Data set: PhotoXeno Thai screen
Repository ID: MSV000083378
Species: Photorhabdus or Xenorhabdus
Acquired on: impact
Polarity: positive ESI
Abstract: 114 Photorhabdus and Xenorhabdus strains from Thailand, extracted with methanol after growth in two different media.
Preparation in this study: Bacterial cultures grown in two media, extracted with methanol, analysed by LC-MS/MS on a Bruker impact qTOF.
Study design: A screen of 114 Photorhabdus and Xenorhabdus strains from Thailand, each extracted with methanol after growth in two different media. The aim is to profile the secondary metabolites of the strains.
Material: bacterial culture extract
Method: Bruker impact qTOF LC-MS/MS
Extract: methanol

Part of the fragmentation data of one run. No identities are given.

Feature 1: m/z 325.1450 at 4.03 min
- 104.0516=534
- 126.1029=133
- 132.1008=161
- 133.0313=199
- 136.0744=193
- 138.0653=114
- 150.0581=179
- 150.0910=155
- 183.1254=132
- 191.0818=236
- 204.1239=143
- 205.1195=354
- 213.1596=150
- 226.1649=155
- 228.1257=1000
- 229.1525=127
- 245.1860=935
- 246.1876=156
- 249.1369=324
- 271.1401=394
- 295.1424=116
- 307.1259=143

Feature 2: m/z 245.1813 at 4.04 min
- 103.0538=85
- 106.0638=105
- 107.0479=1000
- 115.0533=154
- 117.0561=694
- 118.0608=276
- 120.0794=344
- 130.0646=136
- 131.0706=167
- 132.0740=92
- 132.1006=185
- 136.0760=88
- 143.0727=160
- 144.0759=87
- 148.0758=294
- 154.0221=203
- 155.0275=117
- 158.0837=142
- 163.1231=180
- 168.0379=110
- 182.0180=701
- 183.0208=370

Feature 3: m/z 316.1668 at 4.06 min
- 104.0516=107
- 106.0485=53
- 126.1021=42
- 129.1012=42
- 150.0579=52
- 166.0424=46
- 180.0209=582
- 181.0241=71
- 182.0201=98
- 193.0528=220
- 198.1476=48
- 222.0318=1000
- 223.0350=140
- 224.0291=252
- 239.0582=490
- 240.0611=51
- 241.0543=104
- 243.1492=328
- 256.2119=90
- 264.1601=139
- 286.1656=47
- 316.1664=73

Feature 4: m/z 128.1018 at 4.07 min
- 105.0448=1000
- 106.9714=432
- 109.0035=919
- 125.0389=594
- 126.0463=703

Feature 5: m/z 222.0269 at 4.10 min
- 107.0481=125
- 115.0532=156
- 116.0491=85
- 117.0565=1000
- 118.0600=69
- 120.0798=80
- 140.0487=54
- 141.0571=113
- 142.0643=83
- 143.0721=260
- 144.0552=52
- 144.0767=30
- 148.0750=39
- 149.0141=33
- 151.0159=27
- 152.0255=211
- 154.0224=67
- 176.0276=41
- 177.0344=54
- 180.0214=375
- 181.0249=29
- 182.0179=118

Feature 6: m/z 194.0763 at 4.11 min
- 105.0558=30
- 106.0641=219
- 107.0480=1000
- 107.0700=39
- 108.0516=85
- 119.0719=47
- 120.0798=670
- 121.0830=54
- 130.0644=47
- 134.0593=35
- 148.0750=186
- 158.0837=27

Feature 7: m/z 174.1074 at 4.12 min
- 103.0542=49
- 104.0468=65
- 105.0686=127
- 107.0481=42
- 114.0458=70
- 115.0538=736
- 116.0498=59
- 116.0606=110
- 117.0558=135
- 120.0791=51
- 128.0612=723
- 128.1063=162
- 129.0690=686
- 130.0720=77
- 132.1013=1000
- 133.0645=233
- 134.0685=77
- 141.0555=48
- 142.0645=63
- 143.0727=244
- 145.0636=42
- 155.0603=188

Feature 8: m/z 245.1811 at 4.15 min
- 107.0483=599
- 117.0566=824
- 118.0607=401
- 120.0799=320
- 128.0699=120
- 130.0657=256
- 131.0698=228
- 132.0759=162
- 143.0722=335
- 144.0757=159
- 148.0755=192
- 154.0223=430
- 155.0259=172
- 158.0835=270
- 159.0883=135
- 163.1230=308
- 166.0231=117
- 168.0400=113
- 179.0296=116
- 182.0186=1000
- 183.0213=835
- 195.0495=113

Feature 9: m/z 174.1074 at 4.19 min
- 103.0534=36
- 107.0491=47
- 108.0785=38
- 115.0533=168
- 116.0583=30
- 117.0686=46
- 119.0651=27
- 120.0779=43
- 124.9897=38
- 127.0529=40
- 128.0617=204
- 128.1061=131
- 129.0685=159
- 129.1083=57
- 132.1018=1000
- 133.0635=81
- 133.1047=63
- 141.0563=42
- 143.0739=99
- 151.0845=46
- 155.0562=52
- 172.0637=32

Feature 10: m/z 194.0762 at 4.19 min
- 105.0560=25
- 106.0641=233
- 107.0481=1000
- 107.0697=36
- 108.0515=80
- 119.0720=49
- 120.0800=629
- 121.0835=52
- 134.0591=23
- 148.0753=173
- 149.0791=25

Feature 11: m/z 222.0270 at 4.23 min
- 103.0532=407
- 105.0336=68
- 106.0636=79
- 107.0482=1000
- 108.0512=88
- 115.0530=46
- 117.0564=173
- 119.0716=75
- 120.0798=466
- 121.0767=94
- 122.0839=55
- 131.0483=307
- 143.0724=49
- 148.0751=146
- 149.0708=71
- 150.0769=99
- 151.0858=310
- 152.0256=72
- 162.0912=67
- 180.0215=69
- 191.0850=101
- 207.1494=245

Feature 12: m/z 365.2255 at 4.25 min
- 114.0902=570
- 128.1064=540
- 132.1006=413
- 136.0756=124
- 142.0856=621
- 148.0754=219
- 156.1009=192
- 159.0931=110
- 174.1127=536
- 187.0742=236
- 188.0702=117
- 194.0813=611
- 196.0945=116
- 213.1599=468
- 230.1975=186
- 272.1898=288
- 278.2213=499
- 278.7221=171
- 326.2456=132
- 343.2815=1000
- 344.2857=191
- 365.2298=768

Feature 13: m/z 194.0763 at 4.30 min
- 98.0590=46
- 103.0529=143
- 104.0483=27
- 105.0565=29
- 105.0685=34
- 106.0644=174
- 107.0480=1000
- 108.0513=63
- 117.0691=44
- 118.0656=32
- 119.0730=54
- 120.0799=672
- 121.0837=73
- 124.1117=23
- 134.0595=31
- 146.0594=64
- 148.0752=184
- 150.0911=27
- 154.0731=46
- 163.0871=40
- 164.1073=24
- 169.1347=25

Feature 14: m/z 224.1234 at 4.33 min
- 95.0583=36
- 103.0541=67
- 104.0558=68
- 105.0685=50
- 106.0641=118
- 107.0481=1000
- 108.0524=74
- 109.0615=47
- 109.0743=36
- 114.0909=68
- 119.0725=58
- 120.0802=406
- 121.0649=107
- 131.0710=37
- 132.0522=43
- 134.0596=51
- 134.0965=67
- 147.0815=57
- 148.0755=242
- 149.0824=72
- 162.0928=54
- 191.0843=75

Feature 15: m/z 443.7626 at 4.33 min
- 114.0891=95
- 142.0867=84
- 159.0922=92
- 185.1637=64
- 213.1593=124
- 229.1545=70
- 279.1967=62
- 286.2057=149
- 326.2430=88
- 357.1832=159
- 358.1791=58
- 372.2362=212
- 372.7400=131
- 379.2457=1000
- 379.7469=356
- 380.2484=63
- 405.2011=122
- 419.7599=79
- 423.2117=74
- 435.2560=93
- 435.7550=60
- 443.7682=513

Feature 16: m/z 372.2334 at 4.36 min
- 112.0859=18
- 115.0858=13
- 126.1018=35
- 130.0647=10
- 140.0807=10
- 159.0917=56
- 188.0707=72
- 205.0972=32
- 221.1579=11
- 230.1649=32
- 239.1863=17
- 253.1659=12
- 256.2117=18
- 279.1978=323
- 279.6992=91
- 280.2004=17
- 284.2083=17
- 301.2347=14
- 342.7138=21
- 355.2114=12
- 363.7241=16
- 372.2374=1000

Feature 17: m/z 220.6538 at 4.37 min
- 99.0895=112
- 106.0639=131
- 107.0485=1000
- 108.0668=133
- 109.0745=189
- 112.0868=159
- 114.0905=208
- 120.0796=248
- 131.0493=378
- 132.0805=117
- 133.0533=156
- 134.9565=120
- 141.0219=158
- 145.0739=146
- 148.0754=703
- 149.0413=107
- 159.0343=100
- 162.0913=120
- 177.1383=263
- 180.0201=115
- 191.0842=655
- 192.0929=481

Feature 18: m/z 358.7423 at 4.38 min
- 114.0905=635
- 134.0268=562
- 142.0858=594
- 185.1646=504
- 188.0700=77
- 197.1353=83
- 213.1600=483
- 214.1648=216
- 220.0875=93
- 230.1981=126
- 270.1928=173
- 278.1641=77
- 284.1392=138
- 285.2036=79
- 300.2252=68
- 305.6992=67
- 326.2428=512
- 326.7474=92
- 327.2497=1000
- 328.2529=189
- 343.2818=179
- 358.7458=255

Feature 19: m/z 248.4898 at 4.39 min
- 112.0858=351
- 114.1015=79
- 115.0854=278
- 118.0643=130
- 126.1017=450
- 130.0644=1000
- 131.0682=105
- 132.0799=204
- 142.0645=113
- 144.0799=127
- 146.0594=307
- 154.0967=110
- 159.0916=645
- 170.0601=365
- 188.0705=988
- 188.1505=422
- 189.0738=122
- 205.0969=137
- 211.1549=107
- 221.1595=304
- 233.1588=773
- 239.1861=131

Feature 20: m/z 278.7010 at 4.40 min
- 112.0855=29
- 114.0905=1000
- 115.0934=71
- 130.0645=62
- 142.0859=377
- 143.0893=37
- 146.0597=39
- 159.0918=53
- 185.1645=84
- 188.0710=64
- 192.0933=111
- 193.0867=46
- 193.1075=47
- 203.0848=36
- 205.1003=73
- 213.1625=112
- 220.0882=378
- 221.0919=71
- 230.1976=106
- 235.1113=64
- 236.1275=34
- 254.1618=28

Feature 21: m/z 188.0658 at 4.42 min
- 103.0060=260
- 111.9850=198
- 114.0897=201
- 118.0653=499
- 125.0571=263
- 128.9497=282
- 130.0647=232
- 139.0386=238
- 140.1066=297
- 142.0650=223
- 143.0719=260
- 144.0802=486
- 145.9281=276
- 146.0590=1000
- 153.0551=319
- 154.0627=232
- 163.0876=418
- 164.1077=353
- 168.0119=368
- 170.0590=418
- 186.0195=226
- 188.0697=523

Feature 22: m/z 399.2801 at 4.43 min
- 114.0907=579
- 129.1014=192
- 142.0862=794
- 159.0925=253
- 183.1484=182
- 185.1652=363
- 211.1431=459
- 213.1605=542
- 256.1960=198
- 286.1744=305
- 286.2078=341
- 291.7142=302
- 296.1350=230
- 326.2446=1000
- 343.2819=741
- 372.2372=722
- 372.7371=423
- 379.2454=299
- 387.2443=223
- 395.2409=479
- 395.7422=909
- 397.1842=266

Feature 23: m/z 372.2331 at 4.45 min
- 112.0860=18
- 115.0858=15
- 126.1019=30
- 130.0647=9
- 159.0917=53
- 188.0705=64
- 205.0971=25
- 214.1502=12
- 223.1571=28
- 225.1707=19
- 239.1502=12
- 242.1974=16
- 256.1946=13
- 270.1923=22
- 279.1977=301
- 279.6992=86
- 280.2000=14
- 287.2195=12
- 342.7143=20
- 355.2116=11
- 363.7254=14
- 372.2374=1000

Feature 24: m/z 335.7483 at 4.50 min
- 112.0852=85
- 114.0906=1000
- 116.0708=129
- 118.0674=255
- 128.1057=81
- 130.0647=111
- 142.0863=827
- 143.0895=92
- 159.0914=214
- 185.1646=114
- 187.1438=413
- 188.0710=281
- 188.1504=122
- 213.1606=339
- 215.1373=143
- 230.1977=147
- 237.8304=180
- 253.1661=119
- 314.7182=93
- 315.2509=113
- 326.2447=185
- 335.7519=113

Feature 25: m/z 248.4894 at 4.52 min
- 97.0748=79
- 112.0859=335
- 114.1015=82
- 115.0857=289
- 118.0643=122
- 126.1019=399
- 130.0644=941
- 132.0801=213
- 142.0645=110
- 144.0801=110
- 146.0595=341
- 154.0970=103
- 159.0917=648
- 170.0600=374
- 188.0705=1000
- 188.1507=360
- 205.0971=103
- 221.1596=131
- 225.1705=118
- 237.8308=628
- 238.1651=130
- 239.1866=143

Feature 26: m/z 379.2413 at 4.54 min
- 112.0860=22
- 115.0857=17
- 126.1018=41
- 140.0812=11
- 159.0917=64
- 188.0705=82
- 205.0970=33
- 230.1648=36
- 239.1864=21
- 253.1658=17
- 256.2130=22
- 263.2026=13
- 277.6931=11
- 284.2081=20
- 286.2056=317
- 286.7070=95
- 287.2084=17
- 301.2346=17
- 349.7212=20
- 362.2191=12
- 370.7323=17
- 379.2455=1000

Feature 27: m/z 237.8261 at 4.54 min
- 112.0859=401
- 115.0854=181
- 118.0650=71
- 120.0788=83
- 126.1022=153
- 130.0645=457
- 132.0800=350
- 142.0643=104
- 144.0802=115
- 146.0596=206
- 157.1081=244
- 158.0837=153
- 159.0915=1000
- 160.0947=130
- 170.0600=226
- 174.1355=122
- 183.1486=121
- 188.0701=574
- 188.1505=117
- 189.0735=73
- 225.1703=168
- 237.8301=279

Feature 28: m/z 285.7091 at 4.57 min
- 100.1109=143
- 114.0906=1000
- 115.0933=72
- 120.0800=76
- 126.1011=59
- 128.1064=87
- 130.0642=70
- 131.1280=35
- 142.0860=301
- 143.0898=31
- 156.1014=26
- 159.0913=33
- 166.0863=38
- 185.1649=43
- 188.0704=43
- 199.1797=43
- 213.1680=75
- 221.0910=31
- 227.1750=76
- 230.1972=130
- 237.8307=51
- 244.2127=30

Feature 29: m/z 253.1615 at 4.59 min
- 112.0859=365
- 115.0856=310
- 118.0641=121
- 126.1018=437
- 130.0643=932
- 131.0683=100
- 132.0799=221
- 142.0644=104
- 144.0802=110
- 146.0594=341
- 154.0969=105
- 159.0915=669
- 170.0599=361
- 188.0703=1000
- 188.1504=398
- 189.0736=110
- 205.0970=109
- 221.1595=274
- 225.1703=115
- 237.8306=532
- 238.1649=222
- 239.1864=142

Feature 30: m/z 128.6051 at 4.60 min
- 95.0468=253
- 97.0915=92
- 99.0904=197
- 102.9873=106
- 103.0523=1000
- 104.0570=169
- 105.0474=106
- 105.0711=141
- 116.0481=218
- 117.0553=416
- 118.0595=155

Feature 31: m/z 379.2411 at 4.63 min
- 112.0859=20
- 115.0856=15
- 126.1018=38
- 140.0812=10
- 159.0916=58
- 188.0703=73
- 205.0970=30
- 230.1647=34
- 239.1863=18
- 253.1658=14
- 256.2131=20
- 263.2027=13
- 277.6932=10
- 284.2081=17
- 286.2055=303
- 286.7069=91
- 287.2083=15
- 301.2345=15
- 349.7214=19
- 362.2190=11
- 370.7321=16
- 379.2454=1000

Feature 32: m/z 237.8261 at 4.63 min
- 112.0852=233
- 115.0853=199
- 126.1024=146
- 130.0643=283
- 132.0802=267
- 140.0805=60
- 142.0642=92
- 144.0808=66
- 146.0589=187
- 151.0866=71
- 157.1083=141
- 158.0833=160
- 159.0913=1000
- 160.0948=137
- 170.0604=117
- 174.1351=84
- 183.1502=63
- 188.0704=263
- 188.1497=163
- 193.1336=260
- 221.1600=93
- 225.1705=99

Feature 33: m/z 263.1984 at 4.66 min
- 97.0748=51
- 103.0533=240
- 112.0867=114
- 115.0858=137
- 120.0798=231
- 126.1021=148
- 130.0641=367
- 131.0486=1000
- 132.0529=107
- 142.0650=70
- 144.0815=61
- 146.0597=183
- 159.0925=110
- 170.0603=83
- 188.0702=115
- 188.1496=114
- 202.0853=87
- 220.0883=65
- 239.1860=61
- 249.1572=61
- 253.1656=65
- 256.2116=94

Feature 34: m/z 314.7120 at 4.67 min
- 100.0748=24
- 114.0904=1000
- 115.0937=62
- 142.0857=776
- 143.0889=56
- 150.1289=54
- 171.1494=46
- 185.1649=157
- 188.1756=190
- 189.1786=21
- 196.1335=70
- 213.1598=323
- 214.1630=42
- 220.1679=41
- 227.1755=28
- 301.2596=60
- 314.7164=25

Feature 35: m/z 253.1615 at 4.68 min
- 112.0859=337
- 115.0856=294
- 118.0643=111
- 126.1018=409
- 130.0644=894
- 131.0683=91
- 132.0800=204
- 142.0646=97
- 144.0802=101
- 146.0594=310
- 154.0970=97
- 159.0916=643
- 170.0600=343
- 188.0704=1000
- 188.1505=388
- 189.0738=123
- 205.0971=105
- 221.1595=292
- 225.1705=105
- 237.8308=597
- 238.1650=260
- 239.1865=135

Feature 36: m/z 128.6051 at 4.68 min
- 95.0479=139
- 103.0529=1000
- 103.8886=95
- 105.8758=88
- 112.9526=109
- 117.0524=168
- 124.9667=139
- 125.0030=153

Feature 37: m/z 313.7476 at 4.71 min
- 100.0745=24
- 114.0904=1000
- 115.0937=67
- 142.0856=963
- 143.0890=72
- 150.1290=60
- 171.1490=61
- 185.1647=199
- 186.1680=22
- 188.1755=274
- 189.1787=29
- 196.1329=86
- 213.1596=453
- 214.1629=53
- 220.1676=68
- 227.1754=50
- 301.2596=114
- 313.7518=106

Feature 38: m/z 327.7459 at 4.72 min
- 100.0745=442
- 101.0777=25
- 114.0904=481
- 115.0938=28
- 117.1013=49
- 142.0857=431
- 143.0889=34
- 150.1291=146
- 185.1647=295
- 186.1681=29
- 187.1439=326
- 188.1472=30
- 196.1330=271
- 197.1362=30
- 199.1440=397
- 200.1474=42
- 213.1598=432
- 214.1628=55
- 220.1676=212
- 227.1754=53
- 312.2292=33
- 326.2437=1000

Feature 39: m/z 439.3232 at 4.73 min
- 100.0755=200
- 107.0470=219
- 114.0908=1000
- 120.0801=236
- 142.0858=788
- 185.1647=504
- 188.0711=240
- 194.0816=192
- 196.1320=340
- 213.1597=755
- 227.1754=189
- 229.1544=188
- 313.7524=436
- 326.2438=994
- 327.2454=167
- 331.2375=178
- 343.2813=172
- 379.2472=516
- 379.7466=392
- 436.2629=301
- 436.7623=185
- 439.3274=443

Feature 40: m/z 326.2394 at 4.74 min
- 100.0745=317
- 114.0904=1000
- 115.0937=55
- 117.1013=28
- 142.0857=354
- 143.0888=28
- 150.1290=154
- 171.1492=22
- 182.1175=27
- 185.1646=278
- 186.1678=31
- 187.1439=100
- 196.1329=208
- 197.1362=23
- 199.1439=113
- 213.1597=258
- 214.1632=36
- 220.1670=26
- 227.1754=20
- 326.2436=352

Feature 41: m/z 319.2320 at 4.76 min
- 114.0905=1000
- 115.0939=67
- 131.1283=39
- 142.0857=726
- 143.0891=54
- 157.1333=249
- 158.1367=22
- 185.1284=658
- 185.1642=50
- 186.1319=60
- 188.1760=25
- 196.1342=23
- 213.1234=21
- 213.1688=99
- 230.1973=149
- 298.2124=398
- 299.2155=70

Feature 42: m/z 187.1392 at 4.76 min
- 97.0336=172
- 97.0754=172
- 100.9391=167
- 106.0641=203
- 108.0787=250
- 114.9851=234
- 115.0531=688
- 117.0614=302
- 118.0634=1000
- 119.0669=266
- 120.0808=318
- 130.0628=234
- 132.1041=188
- 134.0581=193
- 142.0649=318
- 143.0717=229
- 144.0794=250
- 146.0608=286
- 157.0822=193
- 161.1078=177
- 163.0864=438
- 170.0259=234

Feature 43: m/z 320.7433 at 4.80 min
- 100.1108=48
- 103.1217=39
- 114.0904=1000
- 115.0934=68
- 118.0681=24
- 131.1277=25
- 142.0857=771
- 143.0891=64
- 150.1291=23
- 157.1335=140
- 185.1283=408
- 185.1644=97
- 186.1317=40
- 188.1758=31
- 196.1331=34
- 202.1913=81
- 213.1609=160
- 227.1754=41
- 230.1972=85
- 298.2121=234
- 299.2154=44
- 315.2751=30

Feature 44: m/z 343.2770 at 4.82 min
- 100.0743=144
- 100.1116=51
- 104.0519=64
- 114.0904=1000
- 115.0935=53
- 118.0674=590
- 119.0698=42
- 124.0860=114
- 128.1060=41
- 142.0857=353
- 143.0881=36
- 171.1490=74
- 185.1643=99
- 187.1441=46
- 196.1338=38
- 199.1441=65
- 213.1609=151
- 217.1373=108
- 230.1985=44
- 245.1330=80
- 262.1691=36
- 326.2457=107

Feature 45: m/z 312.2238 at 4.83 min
- 100.0745=29
- 100.1107=56
- 103.0533=104
- 112.0850=22
- 114.0902=1000
- 115.0931=55
- 116.0150=38
- 118.0673=37
- 128.1066=41
- 130.0625=25
- 131.0487=201
- 132.0504=23
- 134.0267=38
- 142.0857=338
- 150.1291=52
- 159.0921=26
- 162.0363=31
- 171.1487=58
- 185.1647=88
- 188.1744=72
- 213.1597=112
- 298.1550=21

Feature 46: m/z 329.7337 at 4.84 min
- 100.0745=43
- 114.0903=1000
- 131.1284=46
- 142.0856=776
- 171.1492=67
- 185.1647=331
- 188.1757=32
- 199.1439=31
- 213.1605=405
- 227.1753=22
- 230.1973=159
- 312.2280=30
- 326.2453=353

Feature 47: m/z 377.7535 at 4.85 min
- 100.0748=44
- 114.0904=495
- 115.0924=47
- 126.1015=47
- 142.0858=621
- 143.0877=66
- 159.0923=79
- 185.1649=345
- 186.1675=67
- 188.0706=121
- 213.1600=435
- 214.1636=107
- 230.1975=111
- 286.2057=314
- 286.7072=107
- 326.2442=582
- 327.2472=153
- 334.7628=1000
- 335.2642=805
- 335.7650=214
- 343.2812=893
- 344.2841=308

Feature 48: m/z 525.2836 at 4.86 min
- 114.0896=95
- 120.0787=88
- 126.0513=69
- 129.1028=84
- 142.0848=198
- 185.0917=72
- 185.1612=94
- 188.0729=147
- 213.1208=130
- 213.1567=147
- 247.0677=81
- 279.1353=76
- 325.0671=73
- 326.2438=330
- 334.7630=516
- 335.2689=142
- 343.2844=172
- 379.2471=123
- 379.7433=113
- 411.2710=72
- 456.3621=166
- 525.2882=1000

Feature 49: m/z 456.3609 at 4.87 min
- 104.0508=49
- 114.0904=1000
- 115.0923=59
- 128.1049=40
- 142.0857=820
- 143.0893=134
- 183.1488=47
- 185.1643=119
- 188.0697=68
- 201.1058=45
- 211.1458=44
- 213.1603=171
- 227.1771=51
- 230.1974=126
- 326.2478=172
- 334.7636=161
- 335.2649=93
- 342.1863=128
- 343.1927=40
- 343.2820=380
- 400.7559=41
- 456.3642=970

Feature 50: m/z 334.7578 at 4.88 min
- 100.0745=43
- 114.0904=1000
- 115.0938=62
- 131.1284=45
- 142.0856=803
- 143.0890=60
- 185.1647=362
- 186.1679=40
- 188.1756=25
- 196.1335=20
- 213.1605=425
- 214.1638=54
- 227.1756=20
- 230.1974=156
- 326.2452=360
- 327.2484=67
- 334.7627=104

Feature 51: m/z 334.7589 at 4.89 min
- 100.0745=46
- 114.0904=1000
- 115.0937=62
- 131.1284=47
- 142.0856=808
- 143.0891=60
- 185.1646=379
- 186.1680=42
- 188.1756=25
- 196.1335=21
- 213.1606=438
- 214.1636=55
- 227.1757=22
- 230.1973=158
- 326.2451=374
- 327.2483=70
- 334.7627=110

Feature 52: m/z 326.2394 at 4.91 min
- 97.0757=32
- 100.0739=40
- 100.1108=96
- 114.0906=1000
- 115.0938=66
- 118.0671=62
- 120.0790=26
- 128.0707=27
- 128.1059=24
- 131.0491=27
- 131.1277=32
- 142.0859=359
- 146.0594=25
- 159.0903=25
- 171.1485=102
- 185.1647=143
- 188.0697=44
- 188.1752=30
- 199.1439=42
- 213.1620=73
- 230.1958=55
- 312.2274=32

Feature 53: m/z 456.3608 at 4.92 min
- 112.0863=48
- 114.0903=1000
- 115.0936=119
- 116.0711=46
- 129.1008=73
- 142.0856=736
- 143.0897=73
- 157.1333=48
- 159.0915=45
- 185.1657=124
- 213.1617=170
- 230.1986=102
- 320.7580=59
- 326.2427=136
- 327.2535=46
- 334.7628=184
- 342.1855=49
- 343.2806=373
- 344.2844=66
- 427.3007=98
- 439.3327=49
- 456.3642=807

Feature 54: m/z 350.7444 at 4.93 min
- 100.0744=54
- 114.0905=1000
- 115.0936=63
- 118.0675=296
- 131.1286=54
- 142.0856=817
- 143.0889=69
- 169.1332=46
- 174.0603=44
- 185.1646=416
- 186.1676=46
- 213.1597=400
- 214.1625=46
- 217.1363=50
- 230.1968=51
- 245.1398=109
- 262.1694=144
- 326.2441=323
- 327.2473=58
- 343.2812=303
- 344.2838=56
- 350.7486=141

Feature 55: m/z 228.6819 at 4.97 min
- 95.0718=241
- 120.0803=238
- 121.0428=168
- 122.0826=168
- 123.0531=201
- 125.0723=257
- 136.0993=1000
- 137.0704=475
- 137.1064=868
- 150.0573=205
- 150.0781=673
- 166.1066=214
- 179.1161=677
- 182.0993=195
- 196.0843=561
- 207.1118=746
- 208.1150=188
- 208.1566=165
- 210.0977=244
- 225.1228=673
- 226.1258=182
- 227.1546=934

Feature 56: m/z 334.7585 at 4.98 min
- 100.0746=53
- 114.0904=1000
- 115.0938=61
- 131.1284=47
- 142.0857=848
- 143.0890=62
- 185.1647=415
- 186.1681=44
- 188.1753=27
- 196.1335=25
- 213.1605=480
- 214.1638=57
- 227.1757=31
- 230.1974=170
- 326.2451=440
- 327.2481=80
- 334.7628=153

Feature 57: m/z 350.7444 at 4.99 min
- 100.0747=49
- 104.0518=39
- 114.0904=1000
- 115.0937=59
- 118.0676=288
- 131.1283=58
- 142.0856=875
- 143.0888=65
- 169.1330=36
- 174.0610=44
- 185.1647=449
- 186.1679=42
- 213.1598=438
- 214.1628=47
- 217.1370=64
- 230.1973=44
- 245.1398=111
- 262.1694=167
- 326.2438=408
- 327.2476=76
- 343.2816=210
- 350.7488=161

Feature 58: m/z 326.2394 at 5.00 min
- 96.0794=53
- 100.0748=70
- 100.1110=235
- 104.0516=211
- 112.0860=65
- 114.0906=1000
- 115.0909=63
- 126.1024=51
- 128.1057=60
- 130.0641=70
- 133.0313=151
- 142.0858=405
- 143.0882=53
- 150.0581=170
- 159.0920=72
- 171.1492=51
- 181.0855=91
- 185.1653=58
- 188.0713=80
- 213.1659=50
- 230.1970=61
- 286.2058=48

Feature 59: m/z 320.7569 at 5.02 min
- 100.1110=509
- 114.0904=1000
- 115.0936=62
- 128.1060=112
- 142.0856=891
- 143.0888=83
- 150.1294=44
- 156.1011=84
- 157.1360=51
- 171.1490=45
- 185.1287=38
- 185.1649=144
- 188.0716=39
- 188.1756=166
- 196.1331=61
- 199.1802=53
- 202.1911=108
- 213.1597=250
- 214.1627=40
- 227.1752=207
- 301.2594=46
- 320.7598=122

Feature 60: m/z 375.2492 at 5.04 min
- 100.0746=56
- 100.1112=82
- 112.0859=131
- 114.0905=1000
- 115.0896=63
- 118.0672=58
- 126.1016=92
- 142.0858=469
- 159.0919=143
- 185.1652=236
- 188.0708=166
- 205.0973=56
- 213.1618=226
- 227.1753=53
- 230.1968=62
- 239.1870=58
- 286.2053=412
- 286.7059=104
- 301.2350=49
- 326.2456=148
- 343.2812=400
- 344.2853=62

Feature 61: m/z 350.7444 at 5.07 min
- 114.0905=417
- 115.0938=25
- 118.0676=1000
- 119.0706=51
- 120.0637=43
- 131.1285=27
- 142.0858=375
- 143.0891=27
- 185.1649=84
- 213.1616=141
- 217.1369=307
- 218.1403=30
- 230.1976=93
- 245.1320=112
- 326.2471=90
- 343.2815=581
- 344.2846=98
- 350.7491=156

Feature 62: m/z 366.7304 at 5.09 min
- 114.0906=333
- 118.0676=1000
- 119.0708=55
- 120.0633=51
- 142.0856=289
- 143.0898=23
- 169.1337=20
- 174.0594=38
- 185.1645=65
- 213.1597=87
- 217.1370=280
- 218.1399=28
- 245.1348=107
- 262.1695=84
- 326.2444=56
- 343.2818=42
- 358.2180=102
- 366.7349=126

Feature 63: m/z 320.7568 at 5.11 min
- 100.1109=321
- 114.0904=406
- 128.1068=66
- 130.0652=51
- 141.1017=51
- 142.0859=385
- 143.0888=46
- 144.0799=35
- 146.0594=107
- 159.0917=115
- 185.1653=52
- 188.0705=1000
- 188.1750=60
- 189.0738=132
- 196.1322=41
- 199.1810=36
- 205.0970=514
- 206.1004=65
- 213.1595=142
- 227.1753=71
- 318.1808=93
- 320.7595=60
